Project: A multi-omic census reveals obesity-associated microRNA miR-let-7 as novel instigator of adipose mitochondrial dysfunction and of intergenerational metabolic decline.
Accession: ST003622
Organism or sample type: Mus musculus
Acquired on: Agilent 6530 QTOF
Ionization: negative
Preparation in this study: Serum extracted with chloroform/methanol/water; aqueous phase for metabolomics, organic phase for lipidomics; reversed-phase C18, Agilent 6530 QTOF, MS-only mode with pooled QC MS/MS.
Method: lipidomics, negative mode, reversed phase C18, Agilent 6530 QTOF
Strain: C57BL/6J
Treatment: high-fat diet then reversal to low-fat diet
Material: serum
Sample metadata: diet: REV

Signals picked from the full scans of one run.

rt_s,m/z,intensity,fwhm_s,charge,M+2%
18,520.909,1.5e4,8,-,-
18,792.858,1.1e4,6,-,-
18,656.883,1.1e4,29,-,-
18,384.935,9.5e3,28,-,-
18,928.833,5.4e3,30,-,-
18,1064.806,4.7e3,5,-,-
25,955.970,3.6e4,28,1,35
29,1035.991,4.4e4,28,-,-
31,1036.993,5.5e3,28,1,-
36,1647.984,8.5e3,28,-,-
38,226.979,1.3e4,26,-,-
39,1034.990,2.6e5,28,-,-
39,233.029,6.9e3,30,-,-
41,1033.988,1.1e6,28,-,-
41,1034.237,9.1e4,27,-,-
41,248.961,2.3e4,29,-,-
45,499.172,4.1e3,6,-,-
47,321.208,8.4e3,4,-,-
47,365.233,7.5e3,4,1,-
47,631.404,6.3e3,3,1,-
47,827.490,6.0e3,4,1,43
47,587.379,6.0e3,4,1,-
47,225.151,5.1e3,3,-,-
47,895.559,4.9e3,3,1,18
47,409.258,4.0e3,3,1,-
47,157.123,3.9e3,4,-,-
47,501.301,3.7e3,3,-,-
47,293.180,9.7e3,5,1,-
47,271.228,9.3e3,4,1,-
47,239.164,4.9e3,4,1,-
48,851.534,1.1e4,4,1,15
48,783.464,9.1e3,5,1,45
48,584.324,8.9e3,12,1,18
48,156.994,6.4e3,5,-,-
48,561.152,4.7e3,4,-,-
48,807.509,1.9e4,5,1,17
48,325.186,9.2e3,5,1,-
49,572.323,6.4e3,7,1,13
49,625.164,4.7e3,5,-,-
49,241.182,1.8e4,4,1,-
49,323.185,6.2e3,4,-,-
49,277.181,5.9e3,6,1,-
50,763.483,2.4e4,5,1,14
50,739.439,1.0e4,6,1,47
50,526.314,7.2e3,5,1,-
50,233.154,3.9e3,5,-,-
51,963.006,4.1e3,5,-,-
52,719.457,2.3e4,6,1,12
52,1062.018,1.9e4,6,1,-
52,1040.037,7.3e3,6,1,-
52,980.018,1.2e7,6,1,4
52,955.971,1.9e5,5,1,33
52,983.012,1.2e5,5,1,3
52,805.985,8.1e4,6,1,3
52,966.000,6.3e4,6,1,4
52,982.411,1.6e4,5,-,-
52,1079.976,1.2e4,5,1,14
52,695.413,9.4e3,7,1,49
52,978.978,6.8e3,5,-,-
53,1033.988,2.9e5,8,1,4
53,981.622,1.7e4,5,-,-
53,1010.026,1.5e4,6,1,-
53,996.012,4.3e3,5,-,-
53,994.030,5.4e3,6,-,-
54,576.329,9.9e3,8,1,-
54,253.142,3.7e3,9,-,-
54,675.429,2.1e4,6,1,11
55,651.386,1.0e4,6,1,41
55,171.139,9.9e3,7,-,-
55,600.332,6.4e3,8,-,-
55,195.139,3.6e3,7,-,-
56,552.330,5.8e4,6,1,9
56,387.026,9.1e3,15,1,-
56,634.334,5.3e3,5,1,-
56,297.244,7.8e3,10,1,-
56,143.992,7.1e3,13,-,-
56,607.360,6.4e3,5,-,-
56,179.057,3.8e3,25,-,-
57,201.038,1.0e4,19,1,-
57,225.003,4.4e3,7,-,-
57,243.197,4.0e3,5,-,-
58,194.989,2.0e4,10,1,-
58,339.201,6.6e3,5,1,15
58,463.012,6.3e3,14,1,-
58,157.000,5.5e3,12,-,-
58,171.028,4.0e4,18,-,-
58,631.399,1.8e4,7,1,10
58,529.329,5.7e3,7,-,-
59,89.025,8.3e3,18,-,-
59,540.327,5.1e3,6,-,-
59,379.246,4.4e3,9,-,-
60,505.267,4.2e3,4,1,-
61,127.002,1.1e4,19,-,-
61,216.935,4.2e3,39,-,-
62,587.365,2.2e4,7,1,8
62,586.361,5.3e3,6,-,-
62,181.072,4.5e3,25,-,-
62,221.155,4.3e3,9,-,-
62,476.278,2.7e4,9,1,6
63,660.349,2.0e4,10,1,-
63,578.347,5.0e5,8,1,6
64,1097.677,1.6e4,5,1,-
64,684.349,1.0e4,10,-,-
64,582.285,8.1e3,8,-,-
64,504.308,6.2e3,8,-,-
64,736.336,5.5e3,11,1,21
64,500.281,7.6e4,8,1,6
64,1121.677,1.5e4,6,1,21
64,1145.678,8.0e3,7,1,30
64,343.228,7.4e3,5,1,-
65,602.346,2.5e5,9,1,-
65,626.346,8.8e4,9,1,-
65,524.278,7.5e4,8,1,7
65,542.337,8.1e3,7,-,-
65,606.284,6.8e3,7,-,-
65,528.308,4.9e3,11,-,-
65,708.350,3.9e3,10,-,-
65,543.335,3.4e4,6,1,8
65,319.226,2.1e4,3,1,-
65,401.229,1.0e4,3,1,-
66,197.155,1.7e4,6,1,-
66,685.354,4.1e3,10,-,-
66,628.354,8.6e3,10,-,-
66,279.159,6.7e3,5,-,-
67,250.145,3.7e3,5,-,-
67,445.200,2.0e4,88,1,-
67,566.342,3.9e3,6,-,-
68,120.039,9.5e3,93,-,-
68,269.213,5.8e3,9,1,-
68,1287.014,5.4e3,5,1,-
68,498.312,1.2e4,6,-,-
68,305.215,4.3e3,15,-,-
69,485.284,1.2e4,5,1,8
69,499.309,5.1e4,6,-,-
70,1073.677,5.6e3,9,1,-
71,223.171,2.3e4,5,1,4
71,712.341,1.1e4,8,1,11
71,630.365,4.3e3,6,-,-
72,554.347,1.0e6,6,1,6
72,1049.678,5.3e4,5,1,20
72,636.349,3.5e4,8,1,9
72,1545.008,7.0e3,4,1,49
72,1131.680,6.6e3,6,1,26
72,530.305,5.8e3,8,-,-
72,608.320,5.3e3,7,1,-
72,718.356,4.7e3,9,-,-
72,234.977,4.5e3,22,-,-
72,614.367,4.2e3,6,1,-
72,540.329,3.6e3,7,1,-
72,480.309,1.3e4,7,1,8
73,584.351,4.4e3,7,1,-
73,502.294,3.7e3,7,1,-
73,455.282,4.7e4,7,1,-
73,1099.692,4.1e3,9,-,-
74,1075.693,1.1e4,8,1,23
74,454.285,1.2e4,7,-,-
74,586.340,4.9e3,7,-,-
75,604.361,4.7e4,13,1,-
75,668.342,3.6e3,6,1,-
76,452.278,6.5e4,5,1,-
76,534.282,8.2e3,5,1,8
77,410.260,6.5e3,6,-,-
77,235.170,4.1e3,7,1,-
77,292.030,3.6e3,20,-,-
77,411.257,2.9e4,6,1,5
78,513.323,3.6e3,10,1,-
80,624.316,4.1e3,6,-,-
80,199.171,3.3e4,5,1,-
80,281.174,7.4e3,5,1,-
80,542.314,5.7e3,6,-,-
81,1101.708,1.3e4,5,1,23
81,580.362,4.4e5,7,1,6
81,738.351,7.0e3,9,1,13
81,506.324,6.0e3,7,1,-
81,744.369,5.4e3,9,1,-
82,662.365,2.3e4,8,1,9
83,299.259,5.1e3,9,1,-
83,237.187,2.6e4,5,1,-
83,489.278,1.5e4,6,1,7
84,319.195,5.7e3,4,-,-
84,498.288,4.4e3,6,-,-
84,271.228,7.4e3,7,1,-
86,478.294,1.7e4,6,1,-
87,540.366,5.2e3,6,1,-
88,353.214,9.5e3,5,-,-
89,568.357,9.8e3,11,1,-
89,463.013,4.6e3,92,-,-
92,473.282,1.5e4,6,1,9
93,225.187,5.4e4,11,1,-
93,307.190,1.0e4,12,1,-
93,387.275,3.9e3,6,1,-
93,511.364,4.4e3,6,1,-
94,606.376,6.2e3,15,1,-
97,421.157,3.8e3,22,-,-
97,249.187,1.4e4,6,1,-
98,100.934,5.5e3,22,-,-
99,297.244,4.1e3,12,1,-
99,489.278,1.5e4,7,1,7
104,248.962,5.7e3,86,-,-
105,158.976,1.0e4,23,1,-
105,341.270,5.0e3,7,1,-
108,355.228,7.4e3,6,1,-
111,636.349,3.6e3,7,1,-
111,1105.739,1.4e4,6,1,22
111,1187.743,3.9e3,6,1,25
112,582.378,4.4e5,8,1,7
112,664.380,2.7e4,9,1,8
112,413.291,2.0e4,6,1,-
112,740.366,7.8e3,9,1,13
112,508.340,6.0e3,8,1,-
113,558.332,3.8e3,9,1,43
113,201.036,7.0e3,169,-,-
114,746.383,6.6e3,11,-,-
114,251.202,9.3e3,8,1,-
115,437.291,4.0e3,6,1,13
118,299.202,7.2e3,7,1,-
119,480.310,2.7e4,7,1,6
119,562.313,4.2e3,7,1,-
120,499.172,4.5e3,56,-,-
123,608.393,1.1e4,8,1,12
127,473.211,6.5e3,6,-,-
127,227.203,2.4e5,6,1,2
127,309.205,4.2e4,6,1,-
128,391.208,1.3e4,6,1,-
130,384.312,3.6e3,8,-,-
138,277.218,9.8e4,8,1,-
139,359.221,1.4e4,10,1,-
139,441.230,4.5e3,11,1,-
141,596.392,4.3e3,10,-,-
142,301.218,1.2e4,8,1,-
146,493.210,1.0e4,7,1,9
146,575.213,5.7e3,8,-,-
146,253.219,1.4e6,7,1,2
146,335.221,2.2e5,7,1,3
146,529.423,2.4e4,6,1,9
146,611.426,2.3e4,6,1,11
146,411.207,1.2e4,7,1,10
146,581.229,6.5e3,9,1,-
146,351.197,5.6e3,7,-,-
146,687.412,5.3e3,6,1,-
146,775.432,4.9e3,6,1,-
146,769.417,4.6e3,6,1,-
146,657.215,4.4e3,9,1,14
146,741.509,3.7e3,6,-,-
147,417.224,6.8e4,7,1,4
147,693.429,1.0e4,6,1,12
147,338.199,6.4e3,8,1,-
147,365.232,4.5e3,9,1,-
147,465.305,1.2e5,8,1,9
147,499.226,2.0e4,7,1,6
148,547.307,1.9e4,8,1,12
148,389.193,6.4e3,10,1,-
148,415.306,2.2e4,7,1,-
157,467.317,5.6e3,8,-,-
159,241.218,1.8e4,6,1,-
160,499.182,3.8e3,4,-,-
161,479.321,6.6e3,6,1,-
161,421.158,3.8e3,18,-,-
162,695.312,6.7e3,6,1,12
163,499.174,3.7e3,3,1,-
167,827.465,4.0e3,5,1,19
167,391.247,3.9e3,7,1,-
167,581.455,3.0e4,5,1,10
167,745.461,9.1e3,5,1,21
167,601.228,4.8e3,7,1,-
168,279.235,1.6e6,5,1,3
168,361.237,2.2e5,5,1,4
168,736.519,1.7e5,5,1,16
168,443.239,6.2e4,5,1,-
168,663.458,2.3e4,4,1,17
168,525.242,1.9e4,6,1,7
168,818.521,1.2e4,6,1,20
168,519.226,6.8e3,6,1,-
168,377.211,6.6e3,5,1,-
168,364.215,5.5e3,7,1,-
168,573.242,3.7e3,6,-,-
168,327.234,3.3e5,5,1,3
168,409.236,5.8e4,5,1,5
168,629.455,1.9e4,5,1,11
168,491.240,1.2e4,6,1,8
168,437.223,9.3e3,6,1,-
168,607.245,6.6e3,7,1,-
168,793.460,4.5e3,5,1,25
169,610.409,1.2e4,6,1,11
169,711.457,1.0e4,4,1,20
169,677.455,3.8e3,3,1,-
169,605.454,1.8e4,4,1,13
169,687.458,9.9e3,5,1,-
169,653.455,8.7e3,3,1,17
169,463.209,4.4e3,6,1,-
169,769.460,3.9e3,4,1,25
170,303.234,4.1e5,5,1,3
170,385.237,7.1e4,5,1,4
170,549.242,4.6e3,6,1,-
170,467.240,1.4e4,5,1,-
172,762.534,1.1e4,5,1,25
173,267.234,3.0e4,6,1,-
173,349.237,4.7e3,6,1,-
173,493.336,3.7e3,5,1,-
174,489.278,5.5e3,34,-,-
178,339.234,8.4e4,5,1,4
179,605.406,1.1e4,5,1,-
180,367.248,5.2e3,7,-,-
181,577.228,8.3e3,6,-,-
181,329.249,3.9e4,4,1,-
181,495.226,1.4e4,6,1,8
181,691.444,1.1e4,5,1,13
181,779.464,9.0e3,5,1,18
181,411.252,7.7e3,5,1,-
181,609.441,6.3e3,4,1,-
181,855.451,5.9e3,6,1,-
181,473.211,4.2e3,5,1,-
182,255.235,2.4e6,5,1,2
182,337.237,3.9e5,5,1,-
182,419.240,1.3e5,6,1,4
182,615.458,4.3e4,5,1,9
182,533.455,4.1e4,5,1,8
182,501.242,3.7e4,6,1,6
182,697.460,2.0e4,5,1,12
182,353.211,1.1e4,5,1,12
182,773.447,7.8e3,5,1,14
182,435.214,5.7e3,6,1,22
182,893.679,4.8e3,5,1,23
182,811.675,4.5e3,5,1,15
182,861.468,3.9e3,6,1,-
182,1051.668,3.7e3,4,1,27
182,116.973,3.6e3,24,-,-
182,413.223,1.9e4,6,1,6
182,391.209,7.4e3,7,1,-
182,351.224,4.1e3,6,-,-
183,583.245,1.2e4,8,1,9
183,313.193,4.6e3,6,-,-
183,659.231,5.4e3,8,1,-
183,665.247,4.0e3,9,-,-
184,750.534,3.6e3,5,1,-
185,156.993,6.5e3,210,-,-
185,305.249,5.8e4,5,1,3
185,387.252,1.0e4,5,1,-
186,509.331,4.5e3,5,-,-
187,537.380,7.5e3,6,1,-
189,588.431,9.1e3,10,1,-
189,592.448,3.7e3,8,1,-
190,329.249,6.9e4,4,1,4
190,411.252,1.5e4,4,1,-
191,633.485,4.1e3,4,1,-
191,641.470,3.8e3,7,-,-
191,559.469,3.6e3,8,1,-
191,546.419,3.7e3,7,1,-
192,393.263,5.8e3,8,1,-
192,527.258,3.5e4,7,-,-
192,609.261,9.6e3,9,1,11
193,281.250,4.0e6,5,1,2
193,445.255,1.5e5,6,1,4
193,585.486,9.9e4,5,1,9
193,439.238,2.1e4,5,1,9
193,521.241,1.3e4,7,1,12
193,661.472,9.4e3,4,1,15
193,889.723,9.2e3,5,1,22
193,971.725,9.0e3,5,1,22
193,339.211,5.4e3,5,1,-
193,423.269,4.9e3,6,-,-
193,377.237,4.9e3,6,1,-
193,965.709,4.8e3,4,1,25
193,622.382,4.1e3,7,-,-
193,363.253,5.6e5,6,1,3
193,667.489,7.8e4,5,1,10
193,749.492,2.7e4,6,1,14
193,379.227,1.4e4,6,1,-
193,743.475,1.3e4,5,1,14
193,417.224,1.1e4,7,1,-
193,831.495,1.1e4,6,1,15
193,825.478,8.7e3,5,1,17
193,461.231,6.5e3,6,1,23
193,1053.728,5.6e3,5,1,25
193,1047.711,4.8e3,4,1,29
193,1129.713,3.8e3,5,1,38
194,305.249,3.3e4,5,-,-
194,366.230,1.3e4,6,1,-
194,528.262,9.9e3,7,1,-
194,499.226,5.6e3,7,1,-
194,907.481,5.1e3,6,1,20
194,1202.249,4.2e3,6,1,-
194,603.244,7.0e3,8,1,-
195,913.499,3.9e3,7,1,-
195,685.247,5.0e3,9,1,-
199,764.551,5.8e4,4,1,19
199,355.266,1.2e4,5,1,-
199,846.553,5.5e3,5,1,23
199,634.472,3.9e3,8,1,20
200,445.200,1.1e4,7,-,-
201,590.446,2.9e4,7,1,-
202,560.436,6.6e4,6,1,11
202,331.265,4.7e4,5,1,6
202,269.249,1.8e4,10,1,5
202,572.435,1.1e4,10,1,14
202,413.269,7.4e3,5,1,-
205,602.446,3.6e4,7,1,-
206,686.464,4.6e3,8,1,-
207,604.461,1.1e5,6,1,11
207,389.274,5.6e3,3,1,11
